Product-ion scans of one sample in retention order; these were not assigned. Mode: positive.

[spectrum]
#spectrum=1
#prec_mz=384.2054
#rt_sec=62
peak_mz RelativeIntensity
86.0589 1.000
101.0701 0.600
127.0838 0.236
129.0715 0.199
129.1041 0.571
130.0509 0.239
143.0812 0.366
155.0832 0.488
158.0908 0.687
171.0787 0.755
183.0824 0.286
189.0841 0.395
197.1308 0.239
208.1019 0.233
213.0906 0.193
226.1198 0.457
231.0382 0.205
240.0189 0.242
244.1654 0.497
245.1707 0.220
249.1610 0.199
250.1264 0.193
252.1293 0.370
254.0836 0.422
272.1656 0.202
301.1854 0.447
320.1747 0.767
321.1717 0.208

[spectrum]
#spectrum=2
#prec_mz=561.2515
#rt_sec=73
peak_mz RelativeIntensity
86.0637 0.183
115.0845 0.090
143.0798 0.160
154.9843 0.121
155.0874 0.090
156.0823 0.092
173.0603 0.112
185.1129 0.119
187.0689 0.143
187.1077 0.178
189.0848 1.000
189.1221 0.125
190.0919 0.204
201.0841 0.090
201.1229 0.565
202.1270 0.088
204.1361 0.106
229.1160 0.194
244.1214 0.094
280.1233 0.160
286.1385 0.407
287.1429 0.145
319.1316 0.092
399.0068 0.088
480.1784 0.088
491.0069 0.088
536.1549 0.121
558.3004 0.090

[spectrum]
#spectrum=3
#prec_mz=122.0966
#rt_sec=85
peak_mz RelativeIntensity
77.0385 0.663
78.9847 0.087
79.0541 0.269
80.0548 0.041
81.9368 0.056
88.0184 0.040
93.0598 0.051
95.0479 0.149
99.9498 0.049
103.0545 0.242
104.0570 0.087
105.0448 0.075
105.0695 1.000
106.0714 0.087
106.8457 0.036

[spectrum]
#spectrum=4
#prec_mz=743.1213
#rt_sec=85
peak_mz RelativeIntensity
105.0712 0.348
122.0953 0.095
123.0973 0.045
133.0402 0.040
227.1001 0.043
257.1442 0.045
267.9477 0.037
298.1322 0.035
316.1105 0.035
342.1240 0.038
358.0897 0.048
381.0763 0.059
389.0094 0.041
397.2049 0.041
414.1030 0.041
420.2062 0.055
455.9117 0.045
456.8862 0.052
457.0195 0.036
496.4931 0.036
502.8870 0.035
524.6350 0.040
527.1605 0.034
540.0178 0.042
622.0291 1.000
623.0304 0.132
663.9587 0.042
711.7950 0.059

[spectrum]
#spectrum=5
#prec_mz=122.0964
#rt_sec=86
peak_mz RelativeIntensity
77.0386 0.215
79.0538 0.395
80.0558 0.038
91.0586 0.034
95.0499 0.085
99.9496 0.046
103.0543 0.419
104.0570 0.031
105.0448 0.119
105.0704 1.000
106.0720 0.060
109.9443 0.065

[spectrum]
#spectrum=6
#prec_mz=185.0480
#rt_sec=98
peak_mz RelativeIntensity
79.0550 0.131
80.0479 0.104
90.9463 0.109
94.0641 0.117
97.9696 1.000
98.9689 0.191
100.9354 0.074
102.9481 0.104
106.9391 0.107
109.0771 0.112
109.9913 0.107
110.0613 0.134
111.0561 0.099
113.9644 0.268
116.9739 0.094
118.9433 0.114
120.9516 0.067
123.9725 0.099
125.0569 0.079
130.9632 0.092
136.9303 0.122
136.9529 0.117
141.9688 0.104
154.9653 0.079
159.9734 0.161
160.9697 0.099
161.0322 0.104
183.0004 0.146

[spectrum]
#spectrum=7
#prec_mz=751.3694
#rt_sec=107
peak_mz RelativeIntensity
180.0874 0.132
226.1283 0.135
227.1543 0.099
244.1635 0.170
245.9432 0.102
255.1430 0.216
301.1875 0.310
341.0312 0.122
343.1387 0.107
350.1332 0.152
353.1740 0.173
362.7050 0.160
381.1703 0.170
386.1066 0.102
419.3487 0.122
419.6936 0.162
420.0955 0.102
428.6884 0.102
454.0946 0.104
469.2802 0.122
492.2455 0.117
526.3063 0.173
571.2403 0.162
604.2449 0.109
685.7950 0.107
711.9067 0.150
729.9341 0.117
751.3710 1.000

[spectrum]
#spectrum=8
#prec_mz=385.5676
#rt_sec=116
peak_mz RelativeIntensity
84.0824 0.093
96.0909 0.086
105.0710 0.099
118.0837 0.139
136.0595 0.136
155.0484 0.106
183.1520 0.161
188.0631 0.180
193.0639 0.093
206.0672 0.093
225.0200 0.118
234.0651 0.182
236.1256 0.205
237.1291 0.083
240.1403 0.111
241.0419 0.122
252.0734 1.000
253.0727 0.213
264.0294 0.086
265.0890 0.092
270.1480 0.120
304.1487 0.097
307.8567 0.102
329.2148 0.118
329.7173 0.113
330.1861 0.102
338.1313 0.085
349.0004 0.102

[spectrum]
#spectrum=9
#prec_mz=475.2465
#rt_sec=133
peak_mz RelativeIntensity
84.0446 0.769
84.0813 0.478
86.0622 0.357
86.0976 0.490
110.0708 0.763
116.0720 0.757
127.0862 0.471
129.0664 0.393
129.1020 0.760
140.0840 0.466
141.0658 0.961
143.0805 0.339
155.0827 0.448
156.0757 0.375
165.1004 0.402
168.0776 0.478
171.0769 0.808
189.0880 0.760
226.1177 0.817
229.1221 0.348
249.1439 0.384
266.1153 1.000
268.1253 0.387
312.1647 0.652
334.1806 0.450
382.7062 0.994
383.2099 0.541
466.2382 0.676

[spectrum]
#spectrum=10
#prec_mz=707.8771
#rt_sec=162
peak_mz RelativeIntensity
84.0791 0.064
86.0974 0.087
130.0686 0.070
169.1328 0.079
230.1116 0.109
235.0911 0.061
279.1123 0.072
327.1714 0.083
381.2261 0.075
405.1218 0.061
421.2180 0.070
429.2396 0.070
455.2308 0.082
499.2968 0.098
518.2477 0.083
579.8065 0.062
592.8016 0.063
627.1693 0.070
636.3344 0.063
647.3113 0.063
659.2737 0.067
667.3304 0.062
696.3235 0.065
698.8640 0.070
699.3657 0.148
705.0102 0.063
706.3204 0.083
707.8765 1.000

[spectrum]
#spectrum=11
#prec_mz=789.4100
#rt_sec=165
peak_mz RelativeIntensity
86.0977 0.079
102.0530 0.044
152.0524 0.060
204.0863 0.039
230.1120 0.037
270.1448 0.039
292.1279 0.054
323.1679 0.041
380.1811 0.054
382.1748 0.040
397.2120 0.049
421.2383 0.038
428.2094 0.131
491.2422 0.040
492.2028 0.053
497.2174 0.038
505.7054 0.037
551.5584 0.043
579.3290 0.082
610.3483 0.043
617.1360 0.037
641.2202 0.039
668.2887 0.036
705.3514 0.050
741.3469 0.036
747.6921 0.036
787.4340 0.068
789.4061 1.000

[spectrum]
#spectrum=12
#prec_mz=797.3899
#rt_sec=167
peak_mz RelativeIntensity
86.0968 0.249
116.0691 0.104
147.0761 0.101
324.1566 0.094
326.1711 0.132
335.1586 0.108
400.1810 0.166
422.1962 0.151
443.1667 0.097
443.2217 0.146
449.2213 0.112
453.5133 0.106
476.6893 0.097
496.2678 0.126
496.7256 0.104
532.2566 0.119
554.2884 0.104
569.1003 0.106
622.0370 0.106
636.8204 0.101
637.8196 0.130
684.6584 0.096
695.6781 0.103
733.3361 0.099
740.4584 0.153
791.3878 0.112
794.3830 0.117
797.3919 1.000

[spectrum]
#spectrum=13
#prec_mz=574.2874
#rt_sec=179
peak_mz RelativeIntensity
110.0722 0.245
116.0702 1.000
117.0750 0.113
120.0783 0.086
127.0886 0.098
171.0812 0.064
183.1515 0.070
187.1091 0.742
188.1071 0.146
211.1446 0.152
215.1033 0.184
215.1370 0.077
220.1382 0.068
251.1456 0.146
281.1164 0.066
347.1865 0.069
360.1370 0.064
364.2312 0.068
366.1809 0.108
382.2129 0.080
389.2149 0.099
397.6964 0.076
403.1103 0.085
422.6916 0.077
448.2367 0.098
461.2947 0.085
479.2609 0.076
495.2306 0.206

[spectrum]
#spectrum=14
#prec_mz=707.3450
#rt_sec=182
peak_mz RelativeIntensity
84.0460 0.078
86.0975 0.083
129.1008 0.134
173.0865 0.067
303.1540 0.068
354.6517 0.068
397.0933 0.101
406.2429 0.076
427.0522 0.073
432.6990 0.076
489.2587 0.194
495.2431 0.107
509.1702 0.063
525.0720 0.063
551.4230 0.101
581.3551 0.101
622.0289 0.073
635.8256 0.065
638.8412 0.071
644.0150 0.067
645.1382 0.069
658.8137 0.125
678.6874 0.086
691.3560 0.079
698.3597 0.141
698.8276 0.104
701.8379 0.118
707.3489 1.000

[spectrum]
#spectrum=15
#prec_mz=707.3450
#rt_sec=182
peak_mz RelativeIntensity
139.8292 0.056
165.0533 0.068
217.1324 0.059
219.1075 0.057
243.1411 0.055
277.1521 0.088
316.1593 0.066
330.1092 0.063
432.7038 0.058
439.1872 0.061
459.7338 0.060
478.5621 0.085
484.5511 0.059
531.1365 0.064
566.2309 0.056
580.3239 0.090
587.8071 0.066
588.7596 0.057
635.8177 0.081
652.5998 0.057
665.6567 0.060
680.3401 0.059
689.3625 0.075
698.8307 0.079
699.3193 0.089
701.8483 0.088
702.3474 0.102
707.3456 1.000

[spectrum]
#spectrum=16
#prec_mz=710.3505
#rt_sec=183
peak_mz RelativeIntensity
84.0458 0.072
229.1584 0.072
259.1865 0.078
381.0073 0.071
452.5345 0.125
470.2378 0.091
474.2731 0.097
478.2309 0.096
496.2083 0.078
499.7495 0.084
499.9390 0.078
512.2448 0.100
556.7819 0.083
579.3225 0.075
587.8182 0.111
608.6611 0.073
627.8066 0.089
636.8174 0.078
658.8262 0.165
659.3280 0.129
661.3139 0.075
677.2033 0.090
698.8422 0.087
701.8331 0.112
707.3412 0.766
707.8470 1.000
708.3486 0.314
710.3540 0.488

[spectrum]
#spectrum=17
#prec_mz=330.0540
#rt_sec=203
peak_mz RelativeIntensity
130.0697 0.331
151.0823 0.243
153.0767 0.257
154.0575 1.000
155.1069 0.291
156.0142 0.561
156.0706 0.284
157.0650 0.284
163.0382 0.236
172.0611 0.297
184.1784 0.304
194.0276 0.291
202.0399 0.588
205.1156 0.216
214.0902 0.311
227.0148 0.291
235.0420 0.203
238.0579 0.318
240.0139 0.412
245.1041 0.595
288.0515 0.169
289.1661 0.318
290.8039 0.406
295.1131 0.196
299.0431 0.426
311.0795 0.926
313.0875 0.270
324.0737 0.351

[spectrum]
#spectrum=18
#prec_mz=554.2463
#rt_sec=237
peak_mz RelativeIntensity
163.9824 0.011
180.9829 0.011
200.9764 0.018
215.0894 0.018
241.0766 0.011
245.3025 0.011
258.0706 0.012
263.0713 0.011
286.1546 0.011
306.2853 0.014
333.2156 0.011
367.0965 0.012
368.2296 0.012
384.8339 0.011
389.1980 0.016
410.2616 0.012
414.2718 0.020
418.1721 0.011
431.0792 0.015
439.0928 0.014
500.2029 0.042
501.2126 0.017
518.2316 0.063
520.2306 0.012
536.2378 0.121
537.2370 0.032
538.2383 0.034
554.2482 1.000

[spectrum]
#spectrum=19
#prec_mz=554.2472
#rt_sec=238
peak_mz RelativeIntensity
124.9372 0.009
142.9492 0.008
148.0143 0.015
203.0803 0.009
224.9442 0.009
258.1172 0.012
269.9714 0.009
289.1260 0.008
346.9459 0.010
353.2276 0.008
394.8479 0.008
395.2565 0.009
447.2444 0.008
455.2622 0.008
465.2380 0.010
469.9789 0.008
500.2180 0.025
506.9016 0.010
518.2241 0.045
520.2279 0.019
522.3019 0.009
536.1397 0.009
536.2395 0.165
537.2413 0.061
538.2360 0.025
538.6487 0.008
539.2354 0.008
554.2458 1.000

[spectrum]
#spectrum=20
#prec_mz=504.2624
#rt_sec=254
peak_mz RelativeIntensity
90.9776 0.072
155.0784 0.041
164.0845 0.034
203.2557 0.034
224.1721 0.033
225.0830 0.047
250.9364 0.045
257.1592 0.037
263.1301 0.032
303.8758 0.041
354.9303 0.035
367.0889 0.042
370.8631 0.035
435.0621 0.038
442.2664 0.075
446.2032 0.040
449.0046 0.037
461.1992 0.035
461.2727 0.040
468.2412 0.059
476.2743 0.036
485.0400 0.033
486.1885 0.038
486.2466 0.154
487.2595 0.059
487.2936 0.039
488.2545 0.074
504.2630 1.000

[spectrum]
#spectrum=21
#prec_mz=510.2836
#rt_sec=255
peak_mz RelativeIntensity
82.9439 0.039
86.0953 0.042
91.0536 0.050
136.9362 0.059
140.0668 0.049
206.9311 0.040
225.0663 0.048
227.2003 0.056
228.1039 0.046
246.8833 0.046
249.1306 0.051
261.0310 0.050
280.0704 0.053
299.0847 0.049
320.0821 0.050
328.8918 0.058
331.9732 0.043
340.2261 0.040
382.8462 0.044
395.1908 0.043
435.4432 0.052
448.7600 0.047
474.2546 0.107
475.2653 0.056
476.1740 0.040
504.2544 0.062
508.2574 0.040
510.2776 1.000

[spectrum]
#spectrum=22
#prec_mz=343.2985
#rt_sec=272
peak_mz RelativeIntensity
84.9594 0.061
137.0037 0.074
149.0210 0.076
159.1171 0.046
164.9285 0.049
169.0372 0.055
183.1759 0.078
202.9153 0.070
208.9269 0.065
217.9922 0.057
223.8521 0.076
233.8685 0.040
238.8243 0.072
238.9190 0.091
239.8749 0.076
240.2313 1.000
241.2407 0.200
242.9138 0.044
244.1327 0.068
252.2974 0.038
258.9865 0.065
266.1423 0.070
270.9321 0.141
278.0703 0.084
314.2351 0.057

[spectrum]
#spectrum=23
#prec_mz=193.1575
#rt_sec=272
peak_mz RelativeIntensity
90.9078 0.063
106.9654 0.088
107.0497 0.572
108.0540 0.075
135.0436 1.000
136.0481 0.063
150.9364 0.070
159.0366 0.095
163.0536 0.043
180.9499 0.086
191.1216 0.054

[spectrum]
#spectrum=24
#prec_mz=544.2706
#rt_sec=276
peak_mz RelativeIntensity
140.9706 0.076
160.0561 0.051
163.9493 0.079
230.8900 0.066
235.1053 0.087
240.1097 0.091
254.1421 0.074
282.0382 0.057
316.0154 0.079
316.8692 0.047
324.9027 0.085
335.0231 0.068
352.9359 0.081
361.9463 0.093
362.0381 0.070
371.9348 0.089
404.8621 0.062
419.9628 0.068
421.0012 0.089
424.5077 0.130
483.1507 0.047
500.0452 0.079
503.7907 0.055
513.8191 0.064
525.1509 0.076
539.5892 0.074
542.3439 0.057
544.2679 1.000

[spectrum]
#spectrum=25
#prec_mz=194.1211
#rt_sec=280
peak_mz RelativeIntensity
107.0494 0.509
109.1006 0.044
111.0126 0.093
127.0131 0.084
135.0456 1.000
136.0471 0.212
142.8259 0.044
160.9099 0.089
168.9521 0.106
174.0585 0.113

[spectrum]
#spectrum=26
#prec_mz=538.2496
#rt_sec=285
peak_mz RelativeIntensity
114.0387 0.100
186.9225 0.127
198.0165 0.096
210.0533 0.059
225.0666 0.076
227.0949 0.084
251.1781 0.082
259.1923 0.098
285.0379 0.074
293.1394 0.076
356.8083 0.055
356.8915 0.090
401.0527 0.057
418.1183 0.061
422.0172 0.068
430.8673 0.112
431.0339 0.061
454.1758 0.080
474.8216 0.078
484.2070 0.057
502.2407 0.288
503.2413 0.125
506.2039 0.063
520.2419 0.722
521.2381 0.172
521.5578 0.080
522.2409 0.084
538.2515 1.000

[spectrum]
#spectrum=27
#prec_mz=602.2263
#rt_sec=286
peak_mz RelativeIntensity
80.9470 0.088
174.9495 0.066
187.0718 0.081
197.1325 0.097
209.9173 0.066
238.1927 0.081
272.8859 0.062
290.8807 0.064
322.8483 0.070
337.0515 0.099
337.6764 0.092
340.9864 0.062
350.9144 0.064
351.0681 0.075
372.9027 0.075
397.1803 0.062
494.7935 0.092
504.9610 0.112
519.0025 0.082
523.9756 0.068
525.1008 0.086
539.2621 0.139
544.1755 0.093
544.2650 1.000
545.2748 0.346
576.2555 0.068
578.2366 0.145
584.2133 0.073

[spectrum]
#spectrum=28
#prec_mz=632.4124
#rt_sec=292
peak_mz RelativeIntensity
337.2554 0.040
355.2635 1.000
356.2671 0.279
357.2694 0.070
373.2745 0.196
374.2769 0.058
431.2787 0.117
447.2429 0.184
465.2518 0.260
466.2589 0.090
483.2599 0.053

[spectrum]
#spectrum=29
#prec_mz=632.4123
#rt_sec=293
peak_mz RelativeIntensity
355.2635 1.000
356.2657 0.258
373.2754 0.261
374.2831 0.036
431.2766 0.299
432.2830 0.070
447.2417 0.104
448.2480 0.054
465.2510 0.268
466.2587 0.060
483.2655 0.054

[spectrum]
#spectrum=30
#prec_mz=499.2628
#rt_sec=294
peak_mz RelativeIntensity
134.1092 0.030
409.1828 0.084
427.1850 0.033
428.1984 0.032
435.2417 0.057
453.2575 1.000
454.2617 0.329
455.2639 0.106
469.2395 0.031
471.2727 0.050

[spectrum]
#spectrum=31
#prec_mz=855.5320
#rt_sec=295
peak_mz RelativeIntensity
101.0724 0.059
133.0630 0.053
172.1172 0.059
259.1422 0.053
337.2235 0.056
355.2642 0.108
406.2361 0.052
431.2773 0.098
432.2806 0.081
447.2451 0.363
448.2504 0.102
449.2425 0.060
452.9037 0.091
453.2555 0.053
454.2680 0.065
465.2539 0.548
466.2571 0.141
467.2540 0.059
483.2664 0.153
485.3036 0.058
526.2993 0.053
583.2142 0.066
633.8833 0.057
654.3868 0.054
679.3435 0.051
719.2116 0.078
852.8671 0.055
855.5320 1.000

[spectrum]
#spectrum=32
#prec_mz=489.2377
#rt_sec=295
peak_mz RelativeIntensity
80.9481 0.691
82.9455 0.081
121.1001 0.144
135.1237 0.094
161.1342 0.086
200.1518 0.092
214.1762 0.090
227.1878 0.096
282.9679 0.103
316.0565 0.101
318.1010 0.090
319.2410 0.096
339.1662 0.090
356.2660 0.090
389.1711 0.079
429.2229 0.148
430.2314 0.097
431.2758 1.000
432.2821 0.389
433.2403 0.425
434.2422 0.131
447.2428 0.676
453.2607 0.487
455.2556 0.084
457.2714 0.107
465.2537 0.811
466.2602 0.172
483.2616 0.406

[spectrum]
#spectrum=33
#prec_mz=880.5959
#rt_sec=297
peak_mz RelativeIntensity
90.9790 0.114
136.0766 0.126
148.0330 0.101
161.0193 0.126
219.1446 0.131
226.1890 0.121
242.1130 0.124
264.9048 0.104
271.0786 0.116
280.8921 0.104
282.1066 0.104
308.6632 0.167
355.2559 0.192
381.2520 0.109
407.7506 0.141
421.2159 0.134
472.3011 1.000
473.3119 0.230
474.3401 0.114
590.2378 0.144
597.1796 0.106
605.3068 0.106
617.2808 0.119
633.2919 0.119
662.9006 0.106
686.3509 0.109
802.1467 0.114
815.0704 0.104

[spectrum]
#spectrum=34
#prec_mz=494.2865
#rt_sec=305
peak_mz RelativeIntensity
132.9876 0.063
185.1338 0.118
198.0901 0.086
214.8601 0.063
224.9714 0.078
227.0649 0.095
258.1064 0.074
261.1619 0.059
283.9801 0.068
286.1451 0.110
328.1797 0.089
346.9027 0.059
348.8181 0.068
378.8675 0.076
411.2252 0.067
429.2672 0.082
431.2126 0.059
431.2792 0.067
432.8036 0.065
441.0296 0.080
447.2385 0.122
451.2712 0.063
451.7938 0.095
455.2610 0.065
458.2574 0.065
483.2598 0.093
491.8275 0.099
494.2872 1.000

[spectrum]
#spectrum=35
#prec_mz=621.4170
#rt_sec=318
peak_mz RelativeIntensity
125.9919 0.039
186.9637 0.040
245.9413 0.033
247.9293 0.050
269.9376 0.053
288.9314 0.059
289.9464 0.073
292.9276 0.034
329.9605 0.035
331.9532 0.143
332.9651 0.042
333.9452 0.034
351.9629 0.083
353.9550 0.063
371.9683 0.055
393.9666 0.150
413.9774 0.121
415.9743 0.111
455.9859 0.195
457.9832 0.088
475.9928 0.174
477.9898 0.377
478.9860 0.057
494.0073 0.047
540.0060 1.000
541.0005 0.055
558.0127 0.235
621.4262 0.048

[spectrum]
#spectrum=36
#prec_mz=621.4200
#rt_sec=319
peak_mz RelativeIntensity
125.9922 0.066
185.9477 0.034
186.9623 0.043
204.9737 0.036
269.9381 0.060
289.9431 0.144
290.9235 0.046
291.9430 0.044
331.9540 0.132
333.9421 0.040
351.9579 0.102
373.9591 0.057
391.9705 0.053
393.9664 0.121
413.9754 0.140
415.9742 0.167
416.9668 0.060
455.9887 0.209
456.9877 0.043
457.9844 0.043
475.9934 0.186
477.9894 0.335
478.9933 0.102
540.0053 1.000
541.0145 0.123
558.0143 0.302
559.0085 0.041
621.4174 0.079

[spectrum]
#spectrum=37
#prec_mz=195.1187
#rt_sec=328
peak_mz RelativeIntensity
77.0400 0.070
79.0516 0.070
107.0497 0.460
134.0856 0.127
135.0450 1.000
136.0461 0.136
136.9284 0.075
147.0903 0.063
164.0567 0.042

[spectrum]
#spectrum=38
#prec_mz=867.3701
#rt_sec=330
peak_mz RelativeIntensity
437.2021 0.055
453.1700 1.000
454.1734 0.321
455.1700 0.221
594.7674 0.031
736.1707 0.032

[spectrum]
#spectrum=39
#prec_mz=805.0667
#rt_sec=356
peak_mz RelativeIntensity
415.2825 1.000
416.2858 0.214
433.2926 0.164
434.2972 0.034

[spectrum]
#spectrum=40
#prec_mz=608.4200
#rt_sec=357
peak_mz RelativeIntensity
121.1040 0.035
149.1323 0.034
181.1223 0.063
189.1667 0.036
207.1365 0.041
215.1789 0.037
221.1469 0.056
247.1700 0.073
261.1810 0.054
275.1937 0.034
339.2635 0.097
340.2708 0.052
357.2791 1.000
358.2823 0.423
359.2829 0.059
385.7556 0.036
394.7609 0.041
412.2737 0.057
412.7737 0.037
431.2460 0.232
432.2494 0.106
448.2485 0.037
449.2583 0.237
450.2611 0.149
453.2396 0.038
467.2684 0.219
468.2723 0.052
608.4245 0.035

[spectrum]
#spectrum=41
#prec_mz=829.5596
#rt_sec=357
peak_mz RelativeIntensity
184.0725 0.044
255.2086 0.032
415.2836 0.073
416.2905 0.058
435.2455 0.036
437.1911 0.178
437.2637 1.000
438.2000 0.052
438.2670 0.222
439.2722 0.044
455.2764 0.061
825.5496 0.048
829.5518 0.185

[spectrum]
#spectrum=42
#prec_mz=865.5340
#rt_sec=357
peak_mz RelativeIntensity
80.9476 0.177
84.0406 0.031
135.0055 0.031
159.9663 0.032
226.9464 0.036
261.1250 0.036
415.2885 0.065
431.2428 0.030
435.2564 0.083
437.2716 0.222
437.3334 0.033
438.2743 0.106
439.2129 0.042
472.2457 0.031
473.2397 1.000
474.2429 0.312
475.2348 0.312
476.2480 0.132
477.0208 0.042
477.1969 0.034
600.8588 0.032
654.8335 0.037
667.1614 0.057
822.4358 0.039
824.5558 0.039
825.5254 0.034
834.5251 0.032
846.5310 0.031

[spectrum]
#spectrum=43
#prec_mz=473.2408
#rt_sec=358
peak_mz RelativeIntensity
80.9489 0.485
121.0673 0.082
135.0019 0.091
307.0052 0.080
329.0885 0.059
357.2637 0.055
395.0941 0.078
395.2299 0.125
413.2324 0.310
415.2354 0.068
415.2798 1.000
416.2407 0.044
416.2839 0.202
417.2168 0.078
425.0569 0.084
431.2487 0.333
431.7376 0.097
432.2488 0.057
433.2478 0.074
433.2888 0.182
437.1954 0.063
437.2616 0.894
438.2635 0.131
449.2630 0.133
450.2701 0.171
467.2794 0.165
471.3252 0.068
473.2466 0.120

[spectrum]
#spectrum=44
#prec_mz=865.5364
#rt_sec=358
peak_mz RelativeIntensity
80.9483 0.153
280.9656 0.039
294.9446 0.031
322.2737 0.045
432.2367 0.034
437.2686 0.157
438.2678 0.049
468.3285 0.032
470.1789 0.031
473.0801 0.036
473.1358 0.031
473.2404 1.000
474.2432 0.267
475.2339 0.228
476.2486 0.106
505.2519 0.055
564.3112 0.037
576.3176 0.040
620.8840 0.038
657.3023 0.037
770.2748 0.043
824.5347 0.038
825.5442 0.073
826.5347 0.034
827.1156 0.034
839.4770 0.036
863.2756 0.042

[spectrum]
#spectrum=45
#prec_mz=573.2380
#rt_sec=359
peak_mz RelativeIntensity
76.0201 0.110
96.9209 0.091
184.0737 0.104
283.0761 0.094
348.9767 0.139
378.7681 0.134
399.2321 0.083
415.2796 0.086
416.4256 0.112
429.2138 0.144
431.2521 0.158
437.2625 1.000
438.2043 0.144
438.2732 0.484
439.2491 0.091
440.2722 0.107
449.2552 0.080
455.2664 0.099
493.1840 0.086
505.2412 0.150
511.2194 0.088
515.2332 0.096
531.1760 0.091
539.8232 0.297
543.1850 0.088
550.1506 0.131
567.2053 0.086
569.2458 0.091

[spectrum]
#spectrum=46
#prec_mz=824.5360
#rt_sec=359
peak_mz RelativeIntensity
138.0475 0.047
155.0134 0.058
204.1868 0.048
220.9241 0.046
226.9520 0.050
228.1915 0.052
362.6756 0.044
402.9592 0.054
407.9433 0.044
415.2926 0.057
428.1836 0.064
431.2467 0.131
435.3313 0.047
437.1976 0.117
437.2681 1.000
438.2653 0.064
449.2569 0.320
450.2734 0.110
453.2421 0.051
467.2701 0.199
588.5804 0.053
627.4049 0.084
653.3220 0.054
663.3036 0.193
740.8456 0.046
745.0812 0.053
776.1461 0.047
824.5333 0.315

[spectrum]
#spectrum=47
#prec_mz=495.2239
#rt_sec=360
peak_mz RelativeIntensity
82.9448 0.077
133.1006 0.126
156.0705 0.088
183.0157 0.157
209.0858 0.093
221.1616 0.077
230.9079 0.077
236.0068 0.090
288.9142 0.082
306.8502 0.059
312.9736 0.098
313.0457 0.088
359.2806 0.131
394.2089 0.142
411.1982 0.064
413.2435 0.160
415.2759 0.054
422.2054 0.098
425.2316 0.095
432.2496 0.314
437.1922 0.085
437.2638 1.000
438.2698 0.247
449.2106 0.093
453.2467 0.062
455.2684 0.126
468.2806 0.070
478.3044 0.131

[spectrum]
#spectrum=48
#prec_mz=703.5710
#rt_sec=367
peak_mz RelativeIntensity
104.1089 0.107
116.0019 0.069
130.0405 0.075
144.8915 0.061
158.9659 0.109
177.0602 0.102
183.7861 0.051
184.0726 1.000
185.0798 0.094
226.9566 0.182
227.9500 0.048
288.9356 0.078
300.8937 0.051
345.8108 0.066
362.8732 0.064
366.8766 0.048
394.8772 0.046
435.8582 0.051
456.8271 0.046
459.9097 0.083
483.0765 0.067
498.2939 0.064
504.1912 0.051
567.2253 0.051
575.2420 0.059
615.1205 0.066
638.3212 0.064
666.1427 0.050

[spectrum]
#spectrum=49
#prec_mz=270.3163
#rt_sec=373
peak_mz RelativeIntensity
93.0685 0.066
95.0828 0.046
102.1287 0.100
107.0848 0.086
145.8523 0.049
156.9057 0.093
157.1057 0.075
171.9628 0.071
185.2049 0.097
186.2223 0.310
191.0818 0.082
218.8829 0.084
247.0638 0.137
270.3128 1.000

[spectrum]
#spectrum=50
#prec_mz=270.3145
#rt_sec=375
peak_mz RelativeIntensity
103.1360 0.073
128.9552 0.064
160.9166 0.049
185.1960 0.064
186.2210 0.216
193.1157 0.051
203.0670 0.048
226.2476 0.061
259.1074 0.054
270.3139 1.000

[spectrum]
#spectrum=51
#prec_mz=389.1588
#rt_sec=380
peak_mz RelativeIntensity
91.0542 0.157
119.0863 0.066
165.0813 0.034
199.0937 0.081
211.0246 0.394
222.1000 0.061
227.1357 0.056
229.0336 0.402
244.0488 0.062
245.0331 0.061
247.0452 1.000
248.0446 0.126
249.0398 0.045
269.0472 0.128
287.0543 0.305
288.0513 0.226
289.0554 0.062
305.0666 0.094
306.0658 0.049
307.0632 0.042
323.0800 0.131
324.0863 0.039
325.0606 0.037
326.0564 0.066
355.2659 0.034
386.2452 0.039
386.3850 0.045

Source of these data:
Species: Prevotella bivia
Acquired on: maXis
Study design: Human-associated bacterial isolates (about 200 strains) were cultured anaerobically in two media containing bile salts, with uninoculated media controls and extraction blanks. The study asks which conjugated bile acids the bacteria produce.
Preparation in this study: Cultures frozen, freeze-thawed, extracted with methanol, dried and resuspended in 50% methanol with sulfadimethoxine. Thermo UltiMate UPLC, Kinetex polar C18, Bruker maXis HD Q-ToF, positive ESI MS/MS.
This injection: extract: methanol; medium: fecal culture medium with bile salts; material: bacterial culture; time: 72 h anaerobic incubation; strain: Prevotella bivia DNF00188; method: polar C18 reverse phase, positive ESI, maXis Q-ToF
Title: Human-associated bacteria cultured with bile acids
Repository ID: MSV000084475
